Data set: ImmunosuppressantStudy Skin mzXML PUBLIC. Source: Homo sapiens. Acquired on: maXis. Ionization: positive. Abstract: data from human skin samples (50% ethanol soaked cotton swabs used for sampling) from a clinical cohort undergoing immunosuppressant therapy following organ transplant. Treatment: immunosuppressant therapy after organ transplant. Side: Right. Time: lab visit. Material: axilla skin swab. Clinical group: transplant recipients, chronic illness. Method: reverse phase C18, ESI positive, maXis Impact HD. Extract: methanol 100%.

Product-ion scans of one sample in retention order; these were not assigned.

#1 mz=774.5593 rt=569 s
peakList = [(733.5043, 13), (543.3843, 11), (487.3233, 14), (445.3105, 13), (429.2819, 21), (371.2393, 20), (369.2592, 13), (233.1742, 27), (231.1948, 28), (175.1334, 18), (174.1571, 20), (173.1526, 100), (117.0907, 48), (115.1117, 49)]

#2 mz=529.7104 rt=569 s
peakList = [(505.3286, 55), (495.3532, 39), (487.3312, 43), (469.3754, 38), (427.2903, 40), (339.1359, 44), (319.1372, 37), (301.1840, 39), (271.1496, 40), (191.1079, 39), (184.8880, 58), (173.1546, 100), (148.0093, 45), (140.0797, 41)]

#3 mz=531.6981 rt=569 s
peakList = [(531.6946, 100), (524.3582, 10), (446.3103, 11), (429.2168, 9), (413.2123, 9), (389.8150, 10), (379.2519, 10), (371.2423, 18), (350.2458, 11), (255.1465, 9), (223.1079, 10), (137.0953, 9), (123.0816, 9), (115.1130, 10)]

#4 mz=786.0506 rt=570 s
peakList = [(786.0509, 100), (487.3247, 1), (429.2809, 2), (427.3001, 1), (387.2697, 1), (371.2405, 2), (369.2613, 1), (231.1941, 3), (214.1543, 2), (185.1339, 2), (174.1570, 1), (173.1530, 9), (117.0908, 2), (115.1117, 3)]

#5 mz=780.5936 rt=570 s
peakList = [(429.2816, 11), (371.2392, 9), (369.2612, 8), (311.2175, 9), (289.2372, 9), (233.1743, 24), (231.1945, 32), (214.1545, 10), (185.1335, 8), (175.1324, 19), (174.1562, 10), (173.1533, 100), (117.0908, 30), (115.1115, 42)]

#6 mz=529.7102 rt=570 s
peakList = [(505.3305, 77), (487.3201, 43), (487.2879, 49), (473.3822, 45), (387.2630, 56), (371.2423, 49), (368.9482, 43), (330.1593, 48), (312.2145, 43), (273.1631, 44), (250.0579, 44), (173.1520, 100), (115.1100, 41), (108.0604, 48)]

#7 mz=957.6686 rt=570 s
peakList = [(957.6567, 47), (785.5558, 26), (417.2467, 25), (233.1738, 56), (231.1965, 29), (203.1295, 61), (200.1276, 25), (176.1331, 31), (174.1580, 26), (173.1521, 100), (157.1222, 30), (117.0908, 56), (115.1118, 57), (87.0424, 84)]

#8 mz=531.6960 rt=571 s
peakList = [(531.6996, 100), (529.4498, 17), (529.3715, 22), (457.3167, 20), (409.2702, 17), (408.2797, 25), (369.2585, 19), (313.1979, 21), (273.1236, 16), (195.0731, 17), (173.1540, 24), (144.1126, 16), (129.9643, 15), (123.0770, 15)]

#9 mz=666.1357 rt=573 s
peakList = [(621.4178, 40), (506.3390, 49), (505.3371, 55), (496.3304, 43), (447.2910, 74), (429.2751, 36), (389.2526, 75), (380.2446, 57), (371.2422, 42), (313.1942, 39), (311.2914, 100), (233.1695, 51), (157.1224, 37), (117.0899, 100)]

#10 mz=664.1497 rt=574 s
peakList = [(622.4186, 33), (563.3745, 37), (525.3431, 40), (505.3357, 41), (468.3105, 28), (447.2975, 76), (429.2862, 39), (409.2669, 31), (389.2525, 74), (380.7440, 26), (371.2471, 26), (311.2934, 100), (233.1776, 45), (115.0748, 44)]

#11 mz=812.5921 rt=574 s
peakList = [(785.5587, 11), (503.3491, 10), (429.2744, 19), (371.2386, 20), (311.2149, 11), (289.2353, 9), (233.1736, 36), (231.1941, 45), (185.1336, 11), (175.1334, 25), (173.1523, 100), (117.0911, 41), (115.1107, 49), (115.0744, 9)]

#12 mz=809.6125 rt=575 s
peakList = [(487.3288, 10), (485.3434, 11), (429.2813, 23), (427.3032, 9), (371.2383, 23), (347.2786, 12), (289.2393, 9), (233.1738, 26), (231.1961, 56), (175.1320, 21), (173.1527, 100), (157.1237, 9), (117.0911, 46), (115.1115, 45)]

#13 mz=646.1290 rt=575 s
peakList = [(621.4163, 37), (603.4045, 45), (563.3669, 35), (447.2861, 30), (389.2534, 31), (233.1747, 33), (231.1975, 63), (185.1305, 32), (175.1332, 31), (174.1576, 34), (173.1533, 100), (117.0874, 46), (115.1113, 53), (100.1120, 29)]

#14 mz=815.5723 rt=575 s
peakList = [(815.5733, 100), (679.4612, 5), (445.3114, 5), (429.2859, 6), (371.2382, 6), (369.2570, 5), (231.1959, 16), (214.1545, 8), (174.1564, 6), (173.1539, 21), (157.1226, 5), (117.0906, 10), (115.1111, 8), (87.0446, 5)]

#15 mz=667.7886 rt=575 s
peakList = [(667.7872, 100), (621.4177, 35), (564.3834, 16), (525.8539, 21), (505.3355, 19), (496.3279, 29), (447.2895, 23), (438.2904, 17), (390.2548, 16), (389.2505, 39), (380.2424, 22), (331.2081, 21), (312.2979, 20), (311.2943, 38)]

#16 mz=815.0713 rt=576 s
peakList = [(815.0710, 100), (487.3255, 3), (429.2832, 5), (371.2399, 4), (369.2570, 2), (311.2191, 3), (289.2357, 3), (231.1951, 6), (214.1548, 4), (185.1337, 3), (174.1561, 2), (173.1532, 18), (117.0905, 4), (115.1117, 7)]

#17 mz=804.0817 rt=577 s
peakList = [(677.4953, 16), (487.3177, 19), (446.3241, 20), (429.2844, 38), (427.3064, 17), (371.2387, 35), (311.2185, 22), (233.1777, 32), (231.1932, 26), (175.1323, 31), (174.1568, 45), (173.1528, 100), (117.0911, 40), (115.1109, 33)]

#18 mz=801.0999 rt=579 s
peakList = [(503.3521, 28), (487.3212, 22), (445.3093, 16), (429.2811, 19), (371.2392, 32), (369.2641, 21), (289.2384, 36), (233.1721, 31), (231.1941, 52), (175.1313, 29), (174.1551, 20), (173.1531, 100), (117.0910, 43), (115.1121, 41)]

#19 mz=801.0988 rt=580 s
peakList = [(791.5573, 9), (659.4667, 10), (543.3798, 10), (429.2803, 11), (371.2403, 14), (369.2623, 8), (289.2369, 9), (233.1721, 23), (232.1949, 11), (231.1954, 33), (175.1317, 22), (173.1523, 100), (117.0905, 36), (115.1116, 26)]

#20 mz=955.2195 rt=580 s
peakList = [(545.3645, 12), (487.3169, 12), (347.2771, 13), (289.2348, 20), (233.1756, 37), (231.1953, 33), (214.1564, 12), (185.1344, 14), (175.1302, 14), (174.1575, 16), (173.1524, 100), (117.0893, 27), (116.1172, 14), (115.1103, 26)]

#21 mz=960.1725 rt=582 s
peakList = [(960.1716, 100), (957.6917, 20), (815.0859, 10), (814.5587, 12), (445.3090, 10), (429.2780, 11), (387.2686, 15), (369.2600, 16), (290.2336, 9), (231.1946, 23), (214.1512, 14), (173.1526, 22), (117.0924, 14), (115.1113, 20)]

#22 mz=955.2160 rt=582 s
peakList = [(815.5764, 18), (601.5139, 16), (429.2733, 22), (302.1977, 18), (290.2234, 16), (233.1753, 15), (232.1974, 14), (231.1944, 23), (185.1376, 22), (175.1305, 30), (174.1563, 25), (173.1513, 100), (117.0898, 15), (115.1099, 38)]

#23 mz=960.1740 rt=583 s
peakList = [(960.1730, 100), (957.6958, 16), (957.6736, 14), (815.5772, 11), (814.5856, 17), (487.3257, 11), (295.1505, 16), (263.2440, 11), (231.1970, 30), (207.1052, 18), (173.1523, 66), (163.0809, 15), (147.0474, 12), (115.1108, 23)]

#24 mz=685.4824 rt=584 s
peakList = [(680.4572, 45), (679.4667, 69), (621.4221, 51), (563.3796, 53), (525.3445, 57), (505.3355, 81), (447.2938, 68), (438.2827, 56), (409.7680, 42), (389.2517, 95), (331.2082, 68), (291.2130, 100), (233.1706, 70), (117.0912, 71)]

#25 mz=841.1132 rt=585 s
peakList = [(815.0820, 30), (563.3719, 19), (525.3578, 19), (429.2783, 37), (291.2168, 18), (289.2370, 18), (243.1830, 20), (233.1737, 39), (231.1963, 67), (214.1553, 20), (175.1329, 25), (173.1529, 100), (117.0901, 42), (115.1123, 17)]

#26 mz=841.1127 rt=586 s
peakList = [(677.4872, 11), (447.2857, 16), (387.2710, 11), (371.2383, 20), (311.2142, 12), (291.2169, 14), (233.1749, 27), (231.1946, 62), (214.1549, 18), (175.1317, 29), (174.1579, 14), (173.1531, 100), (117.0902, 27), (115.1123, 38)]

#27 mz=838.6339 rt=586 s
peakList = [(795.5419, 12), (737.5005, 17), (505.3382, 13), (427.3065, 16), (371.2362, 13), (291.2154, 11), (233.1757, 34), (231.1943, 59), (185.1331, 15), (175.1336, 29), (173.1534, 100), (159.1396, 14), (117.0904, 48), (115.1126, 26)]

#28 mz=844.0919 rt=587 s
peakList = [(844.0913, 100), (842.5759, 4), (842.2421, 5), (841.9164, 6), (445.3093, 5), (429.2825, 5), (371.2404, 7), (311.2167, 5), (289.2355, 6), (255.1562, 4), (231.1967, 8), (173.1533, 29), (117.0906, 5), (115.1122, 5)]

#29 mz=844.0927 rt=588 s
peakList = [(844.0937, 100), (841.9174, 3), (429.2802, 7), (387.2704, 3), (371.2405, 7), (369.2585, 4), (289.2372, 3), (255.1547, 3), (231.1952, 8), (214.1537, 5), (185.1323, 3), (174.1550, 5), (173.1530, 15), (115.1120, 7)]

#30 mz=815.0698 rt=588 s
peakList = [(815.0709, 100), (734.5074, 5), (545.3618, 4), (543.3873, 7), (485.3504, 5), (371.2413, 11), (369.2615, 4), (233.1717, 4), (231.1951, 10), (175.1323, 5), (174.1601, 5), (173.1534, 22), (117.0905, 6), (115.1116, 10)]

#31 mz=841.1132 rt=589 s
peakList = [(429.2820, 16), (371.2383, 10), (289.2374, 11), (233.1753, 28), (232.1967, 11), (231.1949, 36), (214.1544, 26), (185.1342, 15), (175.1332, 20), (174.1559, 14), (173.1535, 100), (117.0906, 35), (115.1117, 35), (115.0747, 11)]

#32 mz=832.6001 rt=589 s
peakList = [(661.4464, 15), (543.3918, 18), (429.2839, 32), (371.2381, 24), (369.2682, 25), (289.2361, 20), (233.1727, 32), (231.1970, 35), (175.1323, 32), (174.1565, 17), (173.1521, 100), (159.1365, 18), (117.0903, 34), (115.1117, 23)]

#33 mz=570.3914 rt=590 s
peakList = [(570.3909, 100), (568.5604, 7), (567.6411, 10), (487.3315, 8), (447.2937, 9), (387.2754, 9), (369.2757, 7), (331.2063, 13), (310.1333, 11), (197.0783, 8), (181.1004, 9), (173.1550, 14)]

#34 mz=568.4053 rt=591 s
peakList = [(566.6484, 47), (565.6473, 100), (564.6483, 20), (563.3806, 22), (430.2780, 9), (429.2843, 15), (408.2725, 9), (371.2366, 11), (369.2597, 14), (298.3474, 12), (282.2798, 11), (223.0902, 10), (173.1530, 16), (117.0905, 10)]

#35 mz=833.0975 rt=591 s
peakList = [(487.3181, 10), (429.2798, 16), (427.3016, 9), (369.2563, 17), (311.2201, 9), (233.1730, 30), (231.1930, 33), (191.1714, 10), (175.1318, 11), (174.1560, 18), (173.1537, 100), (173.1277, 10), (117.0892, 31), (115.1112, 35)]

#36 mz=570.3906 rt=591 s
peakList = [(570.3907, 100), (545.3694, 5), (543.4020, 6), (503.3571, 6), (501.3239, 7), (467.8022, 7), (447.2789, 5), (445.3132, 5), (429.2719, 8), (388.2852, 5), (369.2555, 11), (267.0858, 7), (174.1533, 6), (173.1526, 13)]

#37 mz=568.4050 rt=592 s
peakList = [(566.6476, 34), (565.6479, 100), (563.3754, 21), (505.3375, 11), (485.3487, 14), (429.2765, 12), (427.3063, 11), (371.2381, 16), (311.2164, 15), (299.3498, 12), (233.1726, 13), (173.1550, 29), (117.0917, 16), (115.1110, 16)]

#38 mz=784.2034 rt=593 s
peakList = [(784.2056, 100), (737.5054, 47), (679.4608, 17), (554.3707, 35), (525.3463, 34), (496.3309, 29), (467.8164, 23), (467.3050, 36), (447.2899, 39), (438.2854, 25), (409.2652, 24), (389.2506, 18), (233.1749, 20), (175.1312, 28)]

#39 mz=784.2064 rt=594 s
peakList = [(784.2061, 100), (679.4684, 16), (621.4196, 21), (583.3873, 14), (554.3740, 17), (496.3322, 26), (467.8095, 21), (467.3138, 16), (447.2914, 28), (438.7924, 16), (438.2856, 25), (175.1346, 14), (157.1190, 20), (115.0743, 15)]

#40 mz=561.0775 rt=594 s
peakList = [(559.5191, 100), (559.3778, 50), (515.3242, 19), (457.2963, 20), (423.2063, 18), (369.2626, 25), (298.3472, 87), (255.1527, 24), (223.0961, 15), (223.0337, 16), (195.9732, 24), (148.0122, 16), (117.0960, 16), (107.0795, 16)]

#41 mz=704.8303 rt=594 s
peakList = [(641.9482, 73), (621.4153, 76), (617.4675, 60), (613.4066, 76), (553.3453, 54), (503.3169, 69), (467.8084, 52), (389.2556, 79), (333.2137, 58), (233.1738, 70), (230.2497, 58), (117.0922, 100), (99.0428, 52), (87.0417, 63)]

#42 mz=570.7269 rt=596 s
peakList = [(570.7260, 100), (567.2845, 5), (561.0550, 5), (506.3371, 8), (429.2877, 7), (369.2614, 8), (197.0794, 6), (174.1552, 6), (173.1545, 16), (117.0927, 7), (115.1126, 7)]

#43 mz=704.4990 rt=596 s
peakList = [(679.4599, 53), (622.4314, 46), (621.4124, 65), (505.3314, 45), (467.8131, 45), (448.2963, 49), (447.2932, 100), (389.2457, 47), (380.2502, 47), (233.1755, 75), (175.1312, 66), (117.0915, 82), (115.0770, 46), (87.0426, 58)]

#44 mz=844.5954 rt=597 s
peakList = [(844.5950, 100), (842.2547, 6), (841.9238, 3), (841.6135, 3), (677.4708, 3), (429.2849, 4), (387.2726, 4), (371.2415, 4), (369.2574, 5), (301.2130, 3), (231.1946, 7), (173.1535, 11), (117.0914, 4), (115.1112, 4)]
